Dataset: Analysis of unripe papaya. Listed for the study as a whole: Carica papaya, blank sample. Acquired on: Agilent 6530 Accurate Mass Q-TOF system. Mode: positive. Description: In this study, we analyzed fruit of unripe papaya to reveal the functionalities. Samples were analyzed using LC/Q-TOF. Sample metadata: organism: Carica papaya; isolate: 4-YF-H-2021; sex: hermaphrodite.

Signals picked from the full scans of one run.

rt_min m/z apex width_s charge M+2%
2.94 269.154 6.0e3 4 - -
2.94 219.131 5.3e3 4 - -
2.94 229.972 5.0e3 5 - -
2.94 244.150 4.4e3 5 - -
2.94 202.141 1.2e5 4 1 -
2.94 182.079 1.0e5 4 1 1
2.94 284.096 1.9e4 4 1 -
2.94 165.052 1.7e4 4 - -
2.94 381.182 7.5e3 4 - -
2.94 260.168 7.5e3 3 - -
2.94 289.053 6.3e3 4 - -
2.94 123.042 5.4e3 3 - -
2.95 294.152 3.3e5 4 1 -
2.95 276.141 8.0e4 5 1 -
2.95 176.089 4.4e4 4 - -
2.95 241.152 1.5e4 4 1 -
2.95 390.208 4.8e3 5 - -
2.95 258.133 4.3e3 5 - -
2.95 247.126 4.2e3 4 - -
2.96 86.096 6.0e4 4 1 -
2.96 307.182 6.2e3 3 - -
2.96 132.100 2.9e5 4 1 1
2.96 288.198 4.4e3 5 - -
2.96 198.025 4.2e3 1 - -
3.06 228.157 4.2e4 5 - -
3.08 127.025 4.4e3 12 - -
3.12 342.137 6.2e3 6 - -
3.20 132.101 2.8e5 5 1 -
3.21 86.096 5.6e4 5 1 -
3.28 228.157 1.5e4 6 - -
3.47 304.136 2.3e4 7 1 -
3.49 107.048 7.3e3 7 - -
3.50 325.065 4.8e3 8 - -
3.80 270.131 1.9e4 10 - -
3.84 127.023 5.0e3 62 - -
3.88 116.069 7.0e3 7 - -
4.23 158.963 5.7e3 81 - -
4.33 270.136 5.0e3 2 - -
4.47 270.130 4.3e3 4 - -
4.57 270.131 4.5e3 17 1 -
4.69 158.963 6.3e3 79 - -
4.69 328.136 1.6e4 12 - -
4.71 310.125 4.5e3 11 1 -
4.76 328.142 1.6e4 4 - -
4.77 310.131 4.3e3 4 - -
4.78 369.064 4.7e3 4 - -
4.81 369.070 4.6e3 4 - -
4.82 328.136 1.4e4 24 - -
4.82 369.063 4.5e3 7 - -
4.83 139.038 6.2e3 11 1 -
5.04 228.157 8.0e3 15 1 -
5.39 166.084 9.6e4 4 - -
5.40 328.140 5.8e3 1 - -
5.41 120.080 3.5e4 12 - -
5.41 166.085 1.0e5 8 1 2
5.48 328.135 5.1e3 14 - -
5.88 158.964 6.3e3 29 - -
6.09 141.957 1.1e4 223 - -
6.12 158.964 6.6e3 113 - -
6.46 220.116 5.9e3 10 - -
6.54 220.118 4.5e3 4 - -
7.11 127.025 5.3e3 3 - -
7.58 135.091 4.2e3 13 - -
7.69 151.034 6.2e3 137 - -
8.28 158.964 6.4e3 57 - -
8.58 151.034 6.3e3 54 - -
8.91 490.064 6.8e3 28 - -
8.91 761.110 4.6e3 2 - -
8.92 432.028 1.9e4 2 - -
8.92 330.098 5.1e4 21 1 8
8.92 432.023 1.8e4 6 1 -
8.93 169.049 2.0e4 22 - -
8.94 170.044 9.8e3 23 - -
8.94 331.104 9.6e3 3 - -
8.94 410.054 6.4e3 20 - -
8.95 168.047 1.9e5 23 - -
8.95 134.059 5.6e3 20 - -
8.96 432.023 1.9e4 19 - -
8.96 91.054 9.3e3 22 - -
8.97 434.022 5.8e3 22 - -
8.99 761.116 5.0e3 16 1 -
8.99 473.050 9.4e3 20 - -
8.99 433.026 6.5e3 25 - -
9.02 448.001 7.9e3 16 - -
9.02 858.097 4.2e3 20 - -
9.19 158.964 5.3e3 19 - -
9.22 473.054 6.7e3 3 - -
9.24 473.048 6.3e3 3 - -
9.28 432.029 1.2e4 2 - -
9.28 448.008 4.7e3 2 1 -
9.30 432.024 1.0e4 7 1 -
9.30 448.001 4.5e3 5 1 -
9.31 158.964 5.4e3 10 - -
9.73 151.034 6.7e3 66 - -
10.28 84.960 4.4e3 71 - -
10.77 922.010 1.2e5 1 - -
10.79 158.964 6.6e3 92 - -
10.92 922.010 1.4e4 2 - -
10.94 158.963 6.0e3 3 - -
11.13 158.965 6.5e3 23 - -
